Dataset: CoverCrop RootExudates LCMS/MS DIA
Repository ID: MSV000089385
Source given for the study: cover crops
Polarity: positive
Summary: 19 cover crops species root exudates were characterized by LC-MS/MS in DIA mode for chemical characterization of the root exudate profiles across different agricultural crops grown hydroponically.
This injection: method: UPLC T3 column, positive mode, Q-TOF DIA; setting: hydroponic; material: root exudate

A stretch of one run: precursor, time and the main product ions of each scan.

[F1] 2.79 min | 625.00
70.066(15)
84.960(15)
89.060(16)
91.054(17)
100.112(37)
114.092(41)
138.055(23)
201.047(68)
261.131(100)
273.095(38)
275.110(60)
279.093(64)
289.089(44)
357.286(27)
363.155(16)
365.169(34)
375.127(22)
397.194(31)

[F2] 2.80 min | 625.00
84.960(17)
89.060(19)
91.054(17)
100.112(47)
114.092(50)
120.082(17)
138.055(19)
201.047(65)
217.104(16)
261.131(100)
273.095(47)
275.110(81)
279.093(65)
289.089(20)
357.286(24)
365.168(31)
375.126(25)
397.196(21)

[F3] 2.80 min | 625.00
84.960(14)
89.059(19)
91.055(17)
99.008(13)
100.113(37)
114.092(47)
138.056(14)
201.047(55)
217.106(18)
261.131(97)
273.095(49)
275.110(100)
279.093(59)
357.286(29)
365.168(19)
375.125(20)
387.192(13)
407.188(14)

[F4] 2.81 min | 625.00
84.960(12)
89.060(20)
91.054(12)
99.008(17)
100.112(32)
114.092(32)
138.056(11)
162.051(12)
201.047(48)
217.104(20)
261.131(84)
273.095(46)
275.111(100)
279.093(48)
305.158(11)
357.286(22)
365.170(14)
407.188(12)

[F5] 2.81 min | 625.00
84.960(12)
89.060(17)
91.054(12)
99.008(14)
100.112(29)
114.092(34)
120.081(10)
201.047(43)
217.104(17)
261.131(93)
273.095(45)
275.110(100)
279.094(43)
305.158(13)
357.287(16)
365.167(12)
387.192(12)
407.188(14)

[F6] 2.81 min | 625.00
84.960(12)
89.059(17)
91.055(13)
99.008(12)
100.113(25)
114.092(33)
136.064(15)
201.046(46)
217.105(16)
261.131(100)
262.135(12)
273.095(40)
275.110(80)
279.094(47)
305.157(12)
328.191(14)
357.288(11)
407.188(12)

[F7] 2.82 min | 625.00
84.960(12)
89.060(17)
91.055(15)
99.008(10)
100.112(28)
114.092(29)
120.080(10)
201.047(44)
217.105(12)
261.131(100)
262.135(10)
273.095(37)
275.110(47)
279.094(49)
281.101(10)
328.193(15)
365.168(10)
407.190(14)

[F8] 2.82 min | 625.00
84.959(9)
89.060(17)
91.054(15)
100.112(22)
114.092(29)
120.081(9)
147.045(9)
201.047(42)
213.124(8)
261.131(100)
262.135(11)
273.094(24)
275.110(26)
279.093(46)
328.191(14)
365.168(12)
407.188(13)
421.170(9)

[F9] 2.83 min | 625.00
84.960(7)
89.060(14)
91.055(12)
100.112(16)
112.112(6)
114.092(21)
120.081(8)
136.041(6)
201.047(29)
261.131(100)
262.135(11)
273.094(14)
275.111(9)
279.094(26)
328.191(8)
365.170(9)
387.191(6)
407.188(9)

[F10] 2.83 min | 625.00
84.960(6)
89.060(14)
91.054(8)
100.112(14)
114.092(15)
120.080(6)
133.086(5)
201.047(23)
261.131(100)
262.136(13)
273.095(9)
275.111(5)
279.093(19)
328.191(6)
365.169(7)
387.192(4)
407.188(7)
421.170(5)

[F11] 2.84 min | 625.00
84.960(5)
89.060(13)
91.055(7)
100.112(11)
112.113(4)
114.091(13)
120.080(4)
133.086(5)
201.047(15)
261.131(100)
262.135(12)
273.094(7)
279.093(16)
328.191(6)
365.170(5)
387.192(3)
407.187(6)
421.165(4)

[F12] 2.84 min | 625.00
79.054(4)
84.960(5)
89.060(14)
91.055(7)
100.113(11)
114.092(16)
120.081(5)
133.086(5)
147.047(4)
201.047(17)
261.131(100)
262.135(11)
273.095(8)
279.094(18)
328.191(5)
365.169(6)
381.203(4)
407.189(7)

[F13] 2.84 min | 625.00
77.038(5)
79.054(5)
84.960(6)
89.060(15)
91.055(7)
100.112(12)
114.092(18)
120.080(7)
136.041(5)
201.047(21)
261.131(100)
262.134(9)
273.095(12)
279.094(20)
328.192(6)
365.169(7)
381.204(5)
407.188(8)

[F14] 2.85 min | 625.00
79.055(9)
84.960(8)
89.060(13)
91.054(10)
100.112(19)
114.092(36)
120.081(9)
147.047(8)
201.047(36)
204.983(7)
261.131(100)
262.135(11)
273.095(21)
279.094(36)
328.191(10)
365.169(12)
387.190(8)
407.188(12)

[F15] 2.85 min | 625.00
79.055(15)
84.960(17)
91.054(16)
100.112(26)
114.092(63)
120.081(18)
147.047(16)
192.139(15)
201.047(65)
261.132(100)
273.095(40)
279.094(70)
328.191(21)
365.168(23)
400.041(19)
407.189(22)
421.170(15)
452.119(18)

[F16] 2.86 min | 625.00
91.054(23)
100.112(38)
114.092(93)
120.081(25)
147.046(22)
170.001(25)
201.047(100)
261.131(69)
273.095(37)
279.094(83)
281.148(24)
328.190(37)
365.170(34)
387.192(20)
400.040(35)
407.189(35)
421.171(20)
452.117(28)

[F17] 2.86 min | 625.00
84.960(23)
91.055(27)
100.113(37)
114.092(90)
120.082(26)
147.044(22)
170.000(25)
201.047(96)
261.132(30)
273.094(35)
279.094(100)
281.150(25)
328.192(51)
365.170(35)
387.191(23)
400.040(47)
407.188(33)
510.345(31)

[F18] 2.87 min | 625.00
91.054(28)
96.045(25)
100.113(40)
114.092(92)
120.082(24)
136.039(23)
147.045(25)
170.002(32)
201.047(88)
273.094(29)
279.094(100)
281.148(25)
328.191(48)
365.168(38)
387.192(26)
400.040(53)
407.190(32)
510.344(35)

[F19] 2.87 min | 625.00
91.055(31)
100.112(40)
114.093(82)
120.081(26)
136.040(32)
147.046(32)
201.047(100)
273.094(32)
279.094(96)
281.149(27)
309.195(26)
328.191(47)
365.170(44)
387.191(29)
400.040(43)
407.189(35)
492.261(26)
510.342(40)

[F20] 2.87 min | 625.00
91.054(27)
96.045(23)
100.112(35)
114.092(71)
120.082(27)
136.041(32)
147.046(24)
181.049(24)
201.047(100)
273.095(28)
279.094(95)
320.074(24)
328.190(36)
365.168(37)
400.042(32)
407.187(25)
492.261(29)
510.345(35)

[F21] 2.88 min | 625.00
81.045(27)
91.054(29)
100.113(36)
114.092(67)
136.040(28)
158.096(29)
162.057(26)
179.118(34)
201.047(87)
273.095(25)
279.094(100)
320.074(26)
350.084(31)
365.168(48)
387.191(29)
407.189(32)
492.260(30)
510.345(29)

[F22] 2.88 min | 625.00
81.045(30)
91.055(28)
100.112(34)
114.092(88)
115.055(25)
136.040(32)
147.045(26)
158.096(32)
162.056(26)
179.117(42)
201.047(100)
204.982(27)
279.094(98)
328.190(28)
350.085(42)
365.169(51)
387.190(31)
407.189(29)

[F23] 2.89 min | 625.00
81.045(34)
91.055(33)
100.112(35)
114.093(100)
147.048(30)
158.096(44)
162.055(29)
179.118(40)
201.048(99)
204.981(31)
273.096(33)
279.095(96)
281.147(30)
328.192(33)
350.085(59)
365.170(61)
387.192(36)
407.189(35)

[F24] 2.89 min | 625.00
91.054(31)
96.046(29)
100.113(33)
114.092(85)
150.079(31)
158.097(49)
162.055(30)
190.123(37)
201.047(91)
204.982(52)
279.094(100)
328.190(31)
333.117(29)
350.085(61)
365.168(65)
387.192(47)
407.189(36)
479.176(38)

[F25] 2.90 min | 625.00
91.054(33)
100.112(37)
114.092(84)
158.096(56)
162.056(37)
190.123(43)
201.047(100)
204.981(66)
273.094(34)
279.094(91)
328.192(36)
333.116(29)
344.186(32)
350.084(68)
365.168(76)
387.192(48)
407.188(37)
479.173(48)

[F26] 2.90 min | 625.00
91.055(36)
114.092(75)
147.047(36)
158.097(61)
162.055(36)
190.122(47)
201.046(94)
204.981(78)
273.094(37)
279.094(100)
328.189(40)
333.116(36)
350.084(81)
357.285(35)
365.169(81)
387.191(52)
407.187(38)
479.173(52)

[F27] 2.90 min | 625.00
91.055(34)
100.113(39)
114.093(70)
147.047(29)
158.097(57)
162.056(39)
190.123(40)
201.047(94)
204.981(58)
273.095(40)
279.093(100)
328.191(39)
333.116(32)
350.085(71)
357.286(39)
365.168(86)
387.192(56)
407.191(40)

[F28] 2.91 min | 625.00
91.054(28)
100.112(37)
114.093(74)
158.096(62)
162.056(39)
190.123(47)
201.047(96)
204.981(60)
222.076(27)
273.094(46)
279.093(87)
328.191(46)
333.117(37)
350.085(67)
357.285(31)
365.168(100)
387.191(57)
407.188(36)

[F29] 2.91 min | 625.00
91.055(25)
96.045(32)
100.112(25)
114.092(60)
147.046(28)
158.096(58)
162.055(36)
190.123(48)
201.047(73)
204.982(30)
273.095(46)
279.094(74)
328.190(41)
333.117(32)
350.085(60)
365.168(100)
387.192(57)
407.188(27)

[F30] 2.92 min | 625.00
91.054(24)
96.045(35)
100.112(29)
114.092(73)
120.045(23)
158.096(56)
162.055(47)
190.123(52)
201.047(74)
222.076(29)
273.095(39)
279.094(81)
328.191(49)
333.117(34)
350.085(51)
365.169(100)
387.191(64)
474.250(26)

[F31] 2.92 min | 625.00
96.044(43)
107.049(30)
114.092(70)
121.066(31)
147.045(30)
158.096(58)
162.055(79)
190.123(58)
201.047(64)
222.077(47)
273.095(33)
279.094(66)
328.190(86)
333.117(34)
350.086(49)
365.168(97)
387.191(100)
474.250(30)

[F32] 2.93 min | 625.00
96.044(32)
107.050(25)
114.092(45)
121.065(27)
136.076(23)
147.046(29)
158.096(44)
162.055(69)
190.123(43)
201.047(37)
208.061(26)
222.076(48)
279.094(43)
328.190(77)
333.117(23)
350.085(29)
365.167(54)
387.191(100)

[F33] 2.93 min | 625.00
96.045(22)
107.049(24)
114.092(35)
121.065(26)
136.076(24)
147.046(22)
158.096(38)
162.055(66)
190.123(32)
201.047(30)
208.060(25)
222.076(50)
279.093(31)
300.123(21)
328.190(59)
350.084(21)
365.168(41)
387.192(100)

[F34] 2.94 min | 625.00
107.050(25)
114.092(41)
121.065(25)
136.076(23)
147.046(22)
158.097(49)
162.055(62)
190.123(27)
201.047(32)
208.062(23)
222.077(46)
279.094(34)
300.124(20)
328.191(44)
350.085(22)
365.169(49)
387.192(100)
388.196(23)

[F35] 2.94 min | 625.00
107.050(24)
114.092(55)
121.065(24)
143.074(23)
147.045(28)
158.096(77)
162.055(65)
190.124(28)
201.047(44)
208.062(26)
222.077(44)
279.094(43)
328.191(35)
333.116(26)
350.085(32)
365.169(81)
387.192(100)
388.196(24)

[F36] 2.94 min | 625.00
91.055(27)
100.112(28)
114.092(74)
115.055(28)
120.045(26)
121.066(27)
143.073(31)
147.045(29)
158.096(100)
162.055(58)
201.047(61)
222.077(37)
279.093(62)
333.116(33)
350.084(43)
365.168(95)
387.191(92)
497.313(27)

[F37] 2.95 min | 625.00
91.054(25)
100.112(29)
114.092(74)
115.055(30)
120.045(29)
143.074(32)
147.044(25)
158.096(100)
162.055(27)
201.047(61)
222.077(21)
279.094(68)
333.116(43)
350.086(53)
365.168(69)
387.191(48)
438.245(19)
497.312(41)

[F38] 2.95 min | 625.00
84.960(24)
91.054(30)
100.112(33)
114.093(79)
115.054(36)
120.044(40)
143.073(25)
147.046(32)
158.096(100)
201.047(78)
275.110(25)
279.094(84)
333.115(57)
350.086(75)
365.169(54)
387.192(29)
438.244(31)
497.311(89)

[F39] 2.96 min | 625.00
84.960(30)
91.054(32)
100.112(42)
114.092(74)
115.055(36)
120.045(53)
147.046(40)
158.096(98)
173.024(32)
201.047(85)
279.094(95)
309.196(32)
333.116(58)
350.085(84)
365.169(35)
438.241(30)
474.249(30)
497.312(100)

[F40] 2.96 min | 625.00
84.960(26)
91.055(28)
100.113(38)
114.093(65)
115.055(26)
120.045(48)
147.046(37)
158.097(61)
173.024(37)
201.048(91)
279.094(100)
309.196(24)
319.140(37)
333.116(59)
350.085(83)
366.075(21)
474.251(20)
497.313(78)

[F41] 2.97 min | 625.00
84.960(25)
91.054(27)
100.113(43)
114.092(60)
115.055(23)
120.044(56)
120.081(26)
147.043(27)
158.096(48)
173.023(38)
201.047(86)
279.095(100)
309.195(24)
317.123(22)
319.139(35)
333.116(62)
350.084(90)
497.313(55)

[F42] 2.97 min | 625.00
84.960(25)
91.055(25)
100.112(39)
114.093(65)
120.045(59)
147.045(36)
158.097(35)
173.024(34)
201.047(96)
275.110(29)
279.094(100)
309.196(25)
317.121(26)
319.140(39)
333.116(66)
350.085(100)
497.313(29)
524.361(24)

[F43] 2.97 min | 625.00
84.960(23)
91.055(26)
100.113(34)
114.093(69)
120.045(62)
138.056(26)
147.009(24)
147.047(50)
158.096(27)
173.024(24)
193.135(24)
201.047(77)
279.094(83)
317.122(32)
319.139(28)
333.115(58)
350.086(100)
382.179(28)

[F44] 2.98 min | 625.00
84.960(22)
91.055(23)
100.112(36)
114.092(67)
120.045(60)
138.056(27)
147.008(28)
147.046(45)
158.096(20)
193.134(26)
201.046(76)
275.110(24)
279.094(83)
317.121(36)
319.138(21)
333.117(63)
350.085(100)
382.178(33)

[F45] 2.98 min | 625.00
84.960(19)
91.054(25)
100.113(39)
114.093(82)
120.045(61)
138.056(32)
147.008(24)
147.045(36)
193.135(31)
201.047(74)
275.111(25)
279.094(70)
317.121(41)
333.116(62)
350.085(100)
366.080(23)
382.178(51)
524.361(23)

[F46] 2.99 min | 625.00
84.960(19)
91.055(21)
100.112(36)
114.093(83)
120.045(52)
138.056(26)
147.009(24)
147.045(34)
193.134(17)
201.047(68)
275.110(20)
279.094(71)
317.120(38)
333.115(48)
350.084(100)
366.078(16)
382.178(42)
524.360(19)

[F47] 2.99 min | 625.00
65.039(50)
70.065(47)
72.081(31)
77.039(33)
80.050(32)
84.960(53)
85.029(34)
91.054(34)
100.112(65)
114.092(84)
120.045(80)
147.045(38)
201.047(69)
279.095(76)
317.121(44)
333.117(51)
350.086(100)
382.178(44)

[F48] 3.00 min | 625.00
84.960(13)
91.055(17)
100.112(27)
114.093(43)
120.045(55)
138.056(12)
147.045(41)
201.047(47)
275.111(14)
279.093(51)
317.120(32)
330.207(14)
333.115(38)
350.085(100)
351.088(13)
382.178(34)
465.286(15)
524.360(29)

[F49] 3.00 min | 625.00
91.054(13)
93.034(12)
100.112(19)
114.092(26)
120.045(63)
147.045(47)
148.041(10)
201.048(37)
279.094(36)
309.195(12)
317.121(25)
330.206(13)
333.117(32)
350.085(100)
351.088(15)
382.178(28)
465.285(18)
524.360(28)

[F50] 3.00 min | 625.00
91.054(11)
93.034(12)
100.113(16)
114.094(22)
120.045(63)
147.045(52)
148.042(13)
201.047(29)
279.094(26)
309.195(10)
317.121(21)
330.208(15)
333.116(19)
350.085(100)
351.089(13)
382.177(26)
465.286(18)
524.359(27)

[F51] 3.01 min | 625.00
91.054(11)
93.034(12)
100.113(15)
114.092(13)
120.045(64)
147.045(54)
148.042(11)
174.148(12)
201.047(23)
279.094(28)
317.122(21)
330.206(18)
333.116(16)
350.084(100)
351.088(14)
382.178(32)
465.286(16)
524.360(24)

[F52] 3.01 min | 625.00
91.054(12)
100.113(18)
114.092(18)
120.044(59)
147.046(57)
174.148(17)
201.047(32)
279.093(34)
317.120(23)
330.207(25)
333.115(15)
350.084(100)
351.088(12)
382.178(57)
383.183(12)
384.176(17)
465.286(13)
524.358(19)

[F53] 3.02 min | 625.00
84.960(13)
91.054(14)
100.112(27)
114.092(26)
120.045(58)
147.046(66)
174.149(21)
201.047(49)
279.094(52)
317.121(38)
319.136(18)
330.207(45)
333.117(20)
350.085(100)
382.178(98)
383.182(23)
384.176(31)
524.361(18)

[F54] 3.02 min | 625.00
80.050(19)
91.055(19)
100.113(32)
114.094(40)
120.045(41)
147.047(49)
174.149(18)
201.047(54)
279.094(54)
317.121(54)
319.137(19)
330.207(70)
333.116(21)
350.085(64)
366.079(22)
382.178(100)
383.181(19)
384.177(36)

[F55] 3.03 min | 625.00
80.050(28)
100.113(46)
114.092(43)
120.045(28)
138.056(20)
147.045(22)
173.023(21)
201.047(71)
279.094(69)
317.121(87)
319.135(25)
330.206(94)
333.116(19)
350.086(38)
366.079(40)
382.177(100)
383.182(23)
384.176(31)

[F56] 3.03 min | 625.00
80.050(33)
100.113(39)
114.094(47)
120.046(16)
138.056(18)
155.069(18)
173.024(15)
185.042(16)
201.047(48)
279.093(47)
317.121(93)
319.136(23)
330.206(100)
331.210(20)
333.117(17)
366.080(45)
382.177(50)
384.178(16)

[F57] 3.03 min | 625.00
80.050(30)
91.054(13)
100.112(30)
114.092(35)
138.055(17)
155.068(14)
173.024(17)
185.042(18)
201.047(45)
279.093(40)
305.157(15)
317.120(99)
319.135(23)
330.206(100)
331.209(18)
333.115(16)
366.079(42)
382.179(28)

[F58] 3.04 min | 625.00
80.050(22)
85.029(12)
91.054(12)
100.112(31)
114.093(35)
138.055(14)
155.069(14)
185.042(17)
201.047(35)
279.094(38)
305.157(15)
317.121(95)
319.136(21)
330.206(100)
331.210(19)
333.117(13)
366.080(30)
382.179(15)

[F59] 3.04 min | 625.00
80.050(16)
85.029(11)
100.112(32)
114.092(32)
155.068(11)
185.043(13)
201.047(34)
279.094(31)
305.158(18)
317.121(76)
319.136(20)
330.206(100)
331.210(21)
333.115(13)
347.157(12)
349.176(12)
366.079(20)
393.247(11)

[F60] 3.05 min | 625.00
100.112(28)
114.092(28)
130.051(10)
155.070(10)
185.043(10)
201.047(27)
213.123(10)
279.094(32)
305.157(17)
317.121(55)
319.136(18)
330.206(100)
331.209(18)
347.157(11)
349.177(13)
366.078(10)
451.215(10)
482.125(10)

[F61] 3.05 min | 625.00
84.961(9)
100.112(28)
114.092(25)
130.050(11)
201.047(29)
279.093(27)
305.157(22)
312.196(9)
317.121(37)
319.136(17)
330.206(100)
331.209(16)
333.114(10)
347.158(11)
349.177(11)
393.247(9)
465.195(9)
482.126(11)

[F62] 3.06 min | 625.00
100.112(27)
114.092(26)
130.050(12)
201.047(25)
279.093(24)
305.157(24)
317.121(29)
319.136(14)
330.206(100)
331.210(20)
333.114(10)
347.157(10)
349.177(11)
358.270(9)
382.179(9)
393.248(9)
422.253(11)
482.128(9)

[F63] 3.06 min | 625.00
84.045(9)
100.112(32)
114.092(28)
130.050(15)
201.047(25)
279.093(27)
305.157(28)
312.196(9)
317.121(25)
319.137(15)
330.206(100)
331.210(20)
333.115(11)
347.157(13)
349.175(12)
358.270(14)
422.254(13)
482.126(10)

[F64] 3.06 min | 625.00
100.112(34)
114.092(29)
130.050(15)
148.113(11)
201.047(30)
279.093(29)
305.158(34)
317.121(22)
319.136(12)
330.206(100)
331.210(19)
333.116(11)
347.157(13)
349.177(15)
358.270(19)
393.247(11)
422.253(15)
510.343(10)

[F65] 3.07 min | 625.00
100.112(30)
114.092(24)
130.051(12)
148.113(11)
201.047(20)
279.094(22)
305.157(32)
317.121(16)
319.137(12)
330.206(100)
331.209(18)
333.116(13)
347.158(11)
349.178(15)
358.270(19)
393.247(9)
422.254(13)
510.344(12)

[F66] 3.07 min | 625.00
100.112(24)
114.092(20)
130.051(11)
148.112(9)
201.047(18)
279.093(17)
305.157(29)
312.196(8)
317.120(12)
319.137(8)
330.207(100)
331.210(19)
333.116(12)
347.157(9)
349.178(14)
358.270(13)
422.254(12)
510.343(14)

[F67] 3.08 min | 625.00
100.112(21)
114.092(19)
130.050(11)
148.112(10)
174.128(9)
201.047(16)
279.094(17)
305.157(31)
312.195(9)
317.121(12)
319.135(9)
330.206(100)
331.210(20)
333.115(13)
349.178(15)
358.271(10)
422.253(13)
510.343(15)

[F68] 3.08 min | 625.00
84.045(11)
100.112(25)
114.091(21)
130.049(14)
130.160(11)
148.112(13)
174.128(11)
192.139(11)
201.047(18)
279.094(18)
305.157(41)
317.121(16)
330.206(100)
331.209(20)
333.115(18)
349.177(15)
422.253(20)
510.345(16)

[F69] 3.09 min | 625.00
100.112(36)
114.092(38)
130.050(29)
130.159(21)
148.112(20)
192.139(15)
201.047(26)
279.093(28)
305.157(63)
317.121(30)
319.136(17)
330.206(100)
331.210(19)
333.115(31)
349.177(18)
422.253(51)
492.260(19)
510.345(19)

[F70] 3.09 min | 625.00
84.045(25)
100.112(42)
114.092(46)
130.051(41)
130.159(33)
148.113(26)
201.047(34)
279.093(34)
305.158(96)
317.121(53)
319.136(23)
330.207(75)
333.115(43)
347.158(20)
349.174(23)
422.253(100)
423.259(30)
492.259(35)

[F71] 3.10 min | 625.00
89.060(18)
100.112(36)
114.092(47)
130.050(35)
130.159(30)
148.112(24)
201.046(31)
276.196(21)
279.093(34)
305.157(85)
317.121(55)
319.136(25)
330.206(36)
333.115(47)
349.175(20)
422.253(100)
423.259(28)
492.258(35)

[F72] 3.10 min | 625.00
100.112(35)
114.092(45)
130.051(28)
130.159(33)
148.113(25)
201.047(29)
275.111(25)
276.196(22)
279.094(30)
305.158(100)
317.121(55)
319.136(26)
333.115(63)
347.157(23)
349.174(21)
422.254(77)
423.258(21)
492.259(29)

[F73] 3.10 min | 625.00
89.060(23)
100.112(31)
103.040(24)
114.092(53)
130.159(35)
133.086(20)
148.112(27)
201.047(34)
275.110(36)
276.196(18)
279.094(34)
305.157(100)
317.121(49)
319.136(28)
333.115(100)
347.156(24)
349.173(22)
422.253(53)

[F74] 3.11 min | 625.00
89.060(18)
100.112(20)
103.039(23)
114.092(34)
130.159(26)
133.086(14)
148.112(19)
201.047(23)
275.110(39)
279.094(28)
305.157(75)
317.120(21)
319.136(20)
333.116(100)
334.118(12)
347.156(16)
349.173(14)
422.254(16)
